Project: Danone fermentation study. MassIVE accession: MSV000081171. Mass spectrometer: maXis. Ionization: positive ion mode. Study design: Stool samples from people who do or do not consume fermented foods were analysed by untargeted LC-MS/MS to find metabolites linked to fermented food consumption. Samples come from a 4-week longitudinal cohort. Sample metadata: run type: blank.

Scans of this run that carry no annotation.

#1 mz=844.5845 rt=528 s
90.9748 11
158.9633 11
162.9960 10
200.9491 10
226.9495 31
228.9582 10
252.8811 9
285.8485 7
330.2128 7
336.9173 7
352.8157 9
358.1052 8
365.1438 15
369.7621 8
756.4889 10
763.5018 8
812.9645 7
814.5546 7
815.5444 14
822.2444 13
822.5685 16
822.9056 20
841.2380 45
841.5746 42
842.0887 9
842.2396 13
842.6004 8
844.5802 100

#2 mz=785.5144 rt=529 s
87.0431 9
90.9760 5
158.9640 5
216.9227 4
226.9513 12
319.2190 3
320.8802 3
365.1375 12
430.9090 3
487.3101 3
572.8094 3
731.1479 3
757.0010 4
757.7479 3
762.5052 4
763.0223 5
763.4975 6
763.8398 5
764.2035 4
764.5150 3
781.5392 3
782.8337 4
782.8774 3
783.0419 7
783.1917 4
783.5253 13
783.8663 3
785.5112 100

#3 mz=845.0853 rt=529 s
161.0183 8
191.0652 9
216.9220 16
226.9544 27
350.6943 6
352.8015 6
362.9349 6
365.1361 18
366.1447 9
504.8461 7
712.7499 5
808.5253 5
815.5594 7
816.0912 8
821.2228 5
838.8804 6
839.9668 7
841.0620 5
841.2504 14
841.5727 23
841.9141 8
842.1005 7
842.1418 6
842.2343 16
842.5929 10
842.8994 6
843.5526 24
845.0786 100

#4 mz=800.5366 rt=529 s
90.9761 39
117.0896 37
157.1219 14
158.9622 18
184.8881 51
203.0628 25
216.9257 26
226.9506 100
252.8769 22
254.8735 16
283.1613 14
297.1235 18
320.8566 17
338.1160 16
346.7939 16
352.9050 15
362.9260 23
365.1298 21
447.2920 14
457.8478 15
468.9058 16
566.8909 31
609.7377 16
703.7294 23
797.5433 19
798.5853 24
798.7625 16
800.5402 90

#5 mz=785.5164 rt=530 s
87.0440 5
88.0477 2
90.9781 2
158.9691 1
184.8922 2
198.0839 1
203.1236 2
226.9506 5
258.1655 2
310.2086 1
365.1537 1
367.1585 1
447.9037 1
592.3811 1
734.5180 1
756.4924 1
762.5078 3
763.0120 4
763.8346 1
764.1974 2
764.5096 2
781.7228 1
782.8362 2
782.9498 1
783.0427 9
783.1995 1
783.5391 11
785.5170 100

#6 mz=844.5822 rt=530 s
158.9668 4
175.1347 4
184.8885 5
216.9216 4
226.9515 16
252.8765 7
286.1842 4
365.0808 4
365.1336 5
366.1411 4
389.2567 4
642.1849 6
756.9933 6
802.7103 4
815.5627 4
816.0764 4
822.2415 5
822.5609 7
822.9164 7
838.0878 4
840.9051 7
841.2401 14
841.5702 14
841.8973 9
842.0992 5
842.6094 10
842.9257 4
844.5804 100

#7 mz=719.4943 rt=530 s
87.0434 3
99.0572 4
158.9629 4
184.8884 9
200.1193 5
203.1223 3
226.9550 12
235.1638 5
252.8838 6
322.7216 5
338.8944 4
346.7876 3
352.8022 5
357.7174 4
404.7391 4
448.7300 4
506.7814 4
526.9747 4
564.7955 4
581.6912 3
582.7797 4
582.9224 4
675.4036 3
683.9530 5
717.0603 3
717.5340 6
717.7257 4
719.4980 100

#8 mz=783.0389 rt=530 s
87.0441 96
90.9761 28
158.9636 42
182.8937 20
184.8947 40
226.1182 20
226.9511 68
258.1700 16
284.8149 19
320.8643 29
410.9784 17
414.7648 16
422.2557 16
538.8397 16
634.0364 15
697.4908 16
712.4944 21
734.4948 21
739.4520 16
762.5140 53
763.0201 51
763.5271 100
763.8396 21
764.0097 15
779.0331 32
779.5295 39
780.5212 18
783.0362 43

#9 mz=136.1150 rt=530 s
96.8588 1
121.0897 10
122.0895 1
133.9736 1
134.0984 4
136.1120 100

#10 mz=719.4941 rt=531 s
87.0441 4
101.0953 3
175.1324 3
184.8902 20
206.9108 4
226.9503 11
252.8718 4
255.1431 3
276.8873 5
286.2710 3
294.9346 3
320.8688 5
337.0723 3
346.7928 3
368.7790 3
369.2158 3
385.0297 3
388.8501 4
416.2150 3
431.1971 3
515.9045 6
548.7441 3
549.2248 3
582.7877 7
584.7397 4
717.0295 6
717.4788 5
719.4932 100

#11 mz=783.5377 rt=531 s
81.0303 17
87.0443 47
90.9779 14
158.9621 17
200.1232 13
203.1251 12
226.9522 16
229.1488 13
287.1863 16
316.2109 18
359.2013 13
371.2408 13
417.2445 16
533.3423 13
710.9844 17
733.1195 12
733.4876 19
734.0027 13
748.1980 16
762.1506 14
762.5158 100
762.6566 15
763.0112 73
763.5118 27
763.8458 34
764.1981 15
781.5308 12
783.5365 85

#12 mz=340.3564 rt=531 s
80.9430 3
100.0765 7
111.1150 3
116.1044 3
140.9582 3
158.1569 3
163.0803 3
169.1145 4
172.1595 4
185.1089 6
203.0471 3
284.2972 2
299.1590 3
315.9843 3
323.3187 3
336.3427 2
338.1108 16
338.1830 3
340.3573 100

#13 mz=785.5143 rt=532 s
87.0429 5
158.9659 1
203.1331 1
215.1689 1
216.9199 1
226.9525 2
258.1621 1
288.2014 1
337.1098 1
371.2334 1
399.2361 1
597.3830 1
733.4886 2
733.9956 1
739.5090 1
756.5074 1
762.5110 5
763.0119 3
763.5090 3
763.8495 1
764.0229 1
764.1800 1
764.4901 1
764.5296 1
783.0362 10
783.1567 1
783.5344 8
785.5156 100

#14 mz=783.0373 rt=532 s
87.0433 51
145.0885 17
158.9642 16
184.0769 12
203.1280 21
226.9541 18
320.8553 12
567.3779 10
589.3737 11
676.0159 11
703.4276 10
704.4783 12
733.4920 32
733.9966 11
739.5085 10
759.1292 10
762.5170 56
763.0175 76
763.5050 45
763.8550 14
764.1890 16
778.7365 10
779.4437 12
779.5195 16
780.5579 20
781.0683 11
781.5367 12
783.0387 100

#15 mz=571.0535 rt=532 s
162.9970 3
184.8895 8
186.1221 5
200.9604 3
205.0462 3
215.1518 3
226.9497 7
242.1950 3
246.7815 2
282.6956 2
284.7968 3
285.8077 2
301.3127 2
336.9389 3
337.1144 4
362.9321 3
404.9174 4
453.8118 2
496.8274 2
505.8545 2
556.4612 3
560.6033 2
568.3901 3
569.3275 3
569.4875 3
571.0516 100

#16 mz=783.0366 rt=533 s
81.0312 9
87.0442 27
90.9786 7
200.1183 6
203.1302 6
218.9220 6
226.9493 16
229.1418 6
252.8749 6
514.6882 7
649.4197 6
689.4492 6
718.4927 6
719.4990 6
733.5038 12
739.5123 6
762.5051 42
763.0104 40
763.5148 14
764.0126 8
764.5083 7
779.5082 12
780.4797 10
780.5173 13
780.5673 12
781.0582 9
781.5188 6
783.0386 100

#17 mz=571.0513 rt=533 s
80.9453 2
90.9812 3
117.0893 8
184.8830 6
186.1235 4
214.1491 3
216.8704 3
250.8488 2
252.8713 4
284.8258 2
325.2234 2
336.9276 3
369.1707 3
405.1248 2
432.2549 2
441.1143 2
445.2787 3
524.9219 3
527.3594 3
545.9254 4
547.6368 4
562.0094 4
568.0176 3
568.8519 2
569.3111 2
569.3546 3
569.4296 2
571.0533 100

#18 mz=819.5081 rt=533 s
90.9730 7
117.0902 14
158.9630 12
226.9503 21
285.8096 14
420.8818 10
467.8068 7
612.7202 9
740.2476 7
752.8049 7
762.5099 14
763.0150 8
763.5230 9
765.0186 7
785.5161 100
785.5913 7
785.9488 8
786.0129 60
786.5150 70
787.0090 23
795.5369 7
797.5334 8
815.5655 68
816.0565 81
816.5608 48
817.0687 19
817.4861 10
817.5528 7

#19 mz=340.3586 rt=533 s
87.0817 5
107.9648 6
134.0650 11
135.0036 16
136.0129 7
162.9931 6
163.0522 6
279.0704 5
295.1981 7
338.0740 12
338.1079 44
338.3429 5
340.3576 100

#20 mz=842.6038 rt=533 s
101.9901 13
117.0893 13
175.1334 20
184.8895 23
226.9491 83
227.9595 12
272.9747 15
294.9405 22
302.2103 17
313.1976 15
342.2445 16
365.1331 23
370.3167 15
430.9223 21
503.3300 12
621.4119 24
634.8758 26
702.8658 19
820.5585 13
822.5615 38
826.2729 14
831.1611 18
834.5627 17
837.7425 14
840.2742 18
840.9022 25
841.0732 18
842.5938 100

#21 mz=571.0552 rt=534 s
106.9504 2
115.0760 3
117.0904 1
158.9639 2
216.9218 2
226.9502 4
244.1665 3
247.8420 2
260.9409 2
265.9600 3
311.3048 2
324.9016 2
400.8813 2
420.9331 2
482.1519 2
495.4149 2
506.2626 2
526.9943 2
530.7610 2
537.9741 2
563.3876 2
565.8939 2
568.3607 2
569.2238 2
569.3218 2
571.0550 100

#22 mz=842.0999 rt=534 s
99.0788 22
117.0926 38
158.9627 34
175.1263 18
226.9536 100
233.1710 18
362.9351 30
365.1226 33
389.7839 25
429.2852 24
566.8870 18
727.5096 24
756.4877 20
793.5220 21
822.2310 33
822.8978 35
836.8814 22
839.5847 24
839.9261 36
840.5686 18
842.1064 66

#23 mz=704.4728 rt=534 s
81.0315 13
156.9473 7
157.1205 11
158.9666 18
177.1180 10
184.8909 7
201.9566 8
226.9522 53
244.8376 7
251.1836 7
264.1821 15
336.9373 7
362.8796 7
362.9109 10
390.3426 10
400.8307 7
430.9064 39
498.9186 11
527.8676 7
587.9044 7
653.4393 7
669.9241 10
681.9613 21
682.1031 9
700.4883 11
701.9721 8
702.4860 11
704.4697 100

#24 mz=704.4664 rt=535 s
99.0807 8
158.9616 12
159.1290 6
206.1490 8
216.9250 12
226.9508 45
235.1429 7
264.1817 5
273.1985 7
274.0391 5
280.8185 6
294.9513 5
362.9260 13
410.5039 5
430.9040 11
511.9964 5
525.3573 7
527.3765 6
554.3731 6
554.8909 6
669.4234 8
681.4659 6
700.9800 8
701.1423 5
701.3900 5
701.9888 22
702.4908 12
704.4694 100

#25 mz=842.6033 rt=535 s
90.9767 20
158.9612 17
184.8868 28
215.1455 22
226.9501 74
228.9586 14
292.7071 15
329.1914 14
352.8000 19
365.1375 18
430.9164 30
563.3669 22
608.8760 15
634.8770 14
737.4935 14
773.7144 14
822.2430 39
822.5826 20
822.9117 18
839.9238 15
840.1919 13
840.2605 15
840.8216 14
840.8861 37
842.5952 100

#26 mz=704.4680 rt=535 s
90.9775 3
101.0970 2
157.1220 4
158.9645 11
192.9020 2
226.9494 17
227.9558 3
255.1148 3
264.1769 2
285.8144 3
351.2440 3
355.9883 3
362.9344 5
365.1374 6
404.8835 2
411.2798 2
415.9457 4
430.9156 17
487.6700 2
498.9070 5
656.9025 2
669.4385 2
681.4662 4
701.4818 2
701.5289 2
701.9940 8
702.4914 7
704.4696 100

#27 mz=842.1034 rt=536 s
101.0948 16
117.0925 24
158.9619 39
184.8872 16
226.9498 100
252.8740 14
271.1508 28
273.1924 15
313.2004 17
329.1931 16
362.9286 21
365.1463 17
430.9166 26
448.2995 20
540.8850 15
566.8785 22
613.3204 15
633.7978 15
634.8770 22
671.4732 21
702.8612 29
756.4907 20
775.5429 18
822.5436 25
822.5870 15
836.7628 19
837.8944 22
842.1040 63

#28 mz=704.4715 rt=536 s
99.0872 2
140.9800 2
158.9641 6
216.9247 2
226.9500 15
235.1591 2
237.1444 2
264.1783 2
325.2178 2
362.9262 7
371.2424 3
430.9128 11
457.3039 2
490.7675 2
498.8881 2
501.0930 3
515.7981 2
567.8287 2
573.8934 2
681.4711 4
681.5438 2
681.9820 2
693.2618 3
700.9856 2
702.0004 6
702.5058 6
702.9269 2
704.4714 100

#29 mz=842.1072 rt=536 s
117.0924 21
149.0184 13
158.9678 18
216.9246 17
226.9230 13
226.9529 100
252.8794 13
270.9832 13
282.0139 12
320.8718 17
426.7543 14
505.3519 12
564.9258 13
580.4141 13
603.4055 13
677.8979 14
678.4557 12
686.1599 23
702.8552 15
757.0067 20
820.5641 28
822.5851 24
822.8969 15
837.5572 15
839.3580 17
839.5894 26
842.1078 53

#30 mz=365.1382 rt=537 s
85.9898 2
90.9763 12
92.9839 2
146.1411 1
148.9373 2
158.9621 9
182.8934 6
184.8904 7
185.8882 2
219.1113 1
226.9496 14
227.9575 1
243.1039 1
252.8728 3
320.8576 1
363.1713 2
363.2213 1
363.2516 12
365.1345 100

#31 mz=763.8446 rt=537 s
87.0461 22
90.9782 46
101.0683 17
158.9500 13
184.8875 14
216.9228 18
226.9510 71
242.8448 15
284.8125 14
311.0092 14
332.2942 19
352.8011 13
362.9236 15
394.2374 13
405.8495 22
416.2336 20
420.8934 17
488.7906 17
696.5110 12
727.4805 19
732.7946 13
739.5041 17
748.8288 13
756.8697 12
757.5156 13
761.6744 14
762.1891 25
763.8448 100

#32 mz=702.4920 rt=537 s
158.9648 30
226.9518 100
284.8167 6
331.1941 6
334.7163 7
362.9336 8
369.2040 7
430.9106 24
458.2929 6
480.8479 6
566.8995 7
625.3022 13
631.9230 7
639.9268 6
647.4146 6
660.9432 6
669.4244 6
669.9339 6
681.4626 8
681.9775 10
698.4378 8
698.9549 35
699.4467 6
699.4984 28
699.9290 10
699.9794 16
700.4644 7
700.9360 8

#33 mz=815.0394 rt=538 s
81.0336 8
87.0454 25
115.0768 7
158.9646 13
200.9516 6
218.9175 7
226.9542 12
252.8737 7
327.1805 8
346.7879 8
467.3261 7
546.0414 7
614.7151 9
618.4030 8
727.9702 10
728.4941 10
762.5007 7
768.5381 7
785.5165 21
786.5380 10
791.5348 22
792.0472 27
792.5513 17
809.4362 7
812.0531 13
812.5671 20
813.0824 9
815.0369 100

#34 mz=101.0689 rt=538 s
77.7358 5
101.0706 100

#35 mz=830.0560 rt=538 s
87.0415 7
91.9765 8
117.0914 12
158.9633 14
173.0721 6
184.8932 12
186.1230 12
197.9709 6
226.9501 42
227.9561 9
265.9575 8
284.8162 7
352.8004 18
362.9254 10
388.8487 7
420.8888 10
430.9136 8
447.2936 8
488.8683 8
556.7645 14
624.7542 8
692.7455 12
763.0153 11
778.0349 7
807.0836 10
827.5529 11
828.5504 47
830.0612 100

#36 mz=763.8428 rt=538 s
87.0445 9
101.0757 6
200.9512 9
216.9200 9
226.9522 65
252.8773 8
282.7082 6
284.8155 7
325.2055 9
352.7958 9
362.9394 8
420.9028 6
430.9129 25
490.8721 7
494.8420 7
504.8499 6
524.8387 7
528.9760 7
530.3404 8
539.8364 8
727.4687 14
727.9756 8
728.4582 9
744.8417 9
759.2532 7
760.5583 7
762.1776 10
763.8447 100

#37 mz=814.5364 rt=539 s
87.0437 6
158.9641 4
216.9258 2
226.9511 6
247.8340 2
357.1856 1
362.9086 2
389.2551 1
478.8520 2
487.3322 1
496.3192 2
547.8702 1
625.4041 1
636.8004 1
703.7930 2
763.8484 1
764.2072 3
776.7772 1
786.0200 2
788.1984 1
791.5264 5
791.6861 2
792.0291 6
792.5374 3
803.1393 1
812.0538 17
812.5590 8
814.5373 100

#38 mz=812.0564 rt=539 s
87.0441 61
101.0958 11
108.0867 11
175.9489 11
184.8880 20
226.9523 36
252.8728 11
258.1704 11
264.9235 11
352.8052 11
438.7915 12
583.8892 11
587.5499 16
683.9573 13
762.5135 25
763.0109 11
763.5012 12
768.2534 11
768.5197 21
787.5538 18
791.5370 100
791.9891 12
792.0401 69
792.5359 44
808.5625 11
809.5427 19
810.2169 12
812.0519 36

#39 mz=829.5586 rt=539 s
90.9755 7
158.9626 18
184.8939 14
215.1446 6
216.9206 21
226.9523 43
252.8855 9
263.9113 6
284.8112 9
347.7849 8
352.8915 11
353.8225 8
362.9278 17
387.2340 7
418.7910 7
420.8842 9
490.9410 7
772.0115 11
807.0507 13
826.0781 10
826.1934 10
826.5531 7
826.7679 8
827.0872 16
827.4036 7
827.5809 9
827.9065 10
829.5571 100

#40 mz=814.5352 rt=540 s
87.0436 4
115.0738 1
117.0864 1
175.1321 1
203.1311 2
226.9504 1
287.1819 1
325.2131 1
336.9338 1
341.1968 1
362.9218 1
363.8436 1
487.3267 1
675.4535 1
728.4873 1
762.5311 1
763.0139 1
763.4993 1
768.5375 1
771.0174 1
785.5171 2
786.0181 1
791.5305 5
792.0344 4
792.5280 2
812.0613 13
812.5618 12
814.5370 100

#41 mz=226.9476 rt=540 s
84.0841 3
90.9762 100
116.9766 3
130.0872 3
140.9592 4
144.1066 6
145.9554 3
158.9642 33
159.9657 3
176.9731 2
185.0543 3

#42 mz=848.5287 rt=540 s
148.9608 2
193.1433 2
226.9503 11
252.8714 3
346.7868 4
417.7741 2
430.9143 3
540.9113 3
550.6513 2
587.5586 4
670.4552 2
791.5363 3
792.0271 3
814.5347 26
815.0330 19
815.1299 3
815.5401 27
816.0464 10
822.5562 3
822.9114 5
844.0769 5
844.5792 73
844.9816 3
845.0849 100
845.5883 58
846.0938 21
846.5858 5
846.7112 4

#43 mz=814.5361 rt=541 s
81.0313 1
87.0436 3
184.8873 1
186.1245 1
203.1273 1
226.9498 3
284.1748 1
313.1995 1
319.2167 1
344.7964 1
365.1327 1
591.3836 1
675.4374 1
727.4815 1
739.5188 1
762.5119 2
763.0411 1
763.5168 2
786.0207 1
791.5287 5
792.0391 6
792.5352 2
793.0327 1
812.0580 15
812.4181 1
812.5593 12
812.9907 1
814.5377 100

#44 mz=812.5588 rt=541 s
87.0442 42
88.0452 13
124.0790 8
158.9653 10
203.1323 10
226.9510 14
229.1479 16
313.2024 11
319.2141 13
346.7906 10
355.2572 9
365.1312 11
365.1495 10
430.9229 12
496.3255 10
762.5433 21
763.0111 15
763.5054 13
768.5149 11
769.0314 14
791.5340 63
792.0297 36
792.5439 25
793.0429 23
809.5260 11
809.6143 13
810.5345 13
812.5602 100

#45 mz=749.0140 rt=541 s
87.0455 10
140.0623 6
158.9642 8
198.0938 5
200.9503 9
226.9444 8
243.9390 10
270.9492 7
293.1857 5
307.7043 9
310.8309 6
338.9203 5
352.8033 8
369.3364 5
379.9145 7
388.8652 6
441.7936 5
447.9196 7
557.7343 5
690.4445 7
699.1606 6
728.0181 5
745.1818 11
745.5102 16
746.5490 11
747.4562 8
747.5117 8
749.0206 100

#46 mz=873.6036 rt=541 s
90.9774 6
158.9601 6
184.8918 5
186.1221 4
215.1424 5
226.9520 17
243.9468 5
294.9362 7
362.9197 7
404.8981 4
430.9170 10
493.0306 4
498.8904 8
500.0265 4
566.8864 18
566.9297 4
702.8585 5
785.5107 4
812.4508 5
821.5817 4
844.6201 4
845.0927 4
869.5812 5
871.2739 7
871.6160 6
871.6889 4
871.9698 4
873.6061 100

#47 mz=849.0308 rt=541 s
130.9065 5
158.9648 8
200.9504 9
214.7609 6
216.9237 6
226.9495 22
482.0825 5
555.3484 8
588.5458 6
733.9811 6
791.5523 10
792.0547 10
814.3438 6
814.3687 8
814.5386 85
815.0330 65
815.5386 25
816.0462 8
822.9529 5
824.1433 6
843.5989 5
844.5824 35
844.9924 5
845.0828 100
845.5198 6
845.5836 72
846.0900 36
846.5934 11

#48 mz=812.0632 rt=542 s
81.0314 13
87.0434 63
90.9781 13
158.9629 9
168.0727 9
184.8913 9
197.1141 7
203.1284 8
467.3119 11
531.3390 11
591.3593 10
596.3890 8
617.4073 8
670.2865 9
734.4771 9
762.5157 15
762.9985 19
763.5096 16
769.5209 11
787.0283 9
791.5372 100
792.0401 49
792.5325 20
793.0445 16
800.5599 8
808.0074 10
808.5347 9
812.0648 65

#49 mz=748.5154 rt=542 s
159.9483 3
184.8899 9
200.9509 9
206.1428 3
216.9239 8
226.9519 20
252.8785 3
284.8108 3
320.8618 4
355.2491 4
410.7678 4
416.8101 3
447.9042 3
459.2458 3
488.9700 4
506.7816 4
679.4999 4
681.2293 3
700.7708 3
702.5195 3
710.0093 4
710.3830 3
711.2322 3
729.4788 3
744.4842 9
744.8408 7
746.0316 3
748.5150 100

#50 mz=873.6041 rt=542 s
158.9628 13
160.0316 4
161.0188 3
172.9898 3
200.9415 3
226.9537 33
265.0216 4
268.9423 3
291.2223 3
327.8933 3
352.8029 8
362.9294 4
498.9057 4
566.8925 7
587.5556 5
661.4411 3
720.4991 3
728.0282 3
785.5323 3
786.5223 4
815.0557 3
844.5818 5
870.6218 5
870.9274 5
871.1230 4
871.6018 6
871.6467 5
873.6038 100

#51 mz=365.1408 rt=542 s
90.9772 82
158.9661 70
162.9895 6
170.9997 7
184.8897 26
186.9110 8
226.9521 100
227.9566 9
243.1018 16
252.8744 14
298.9762 7
349.3194 8
363.2439 15
363.3011 6
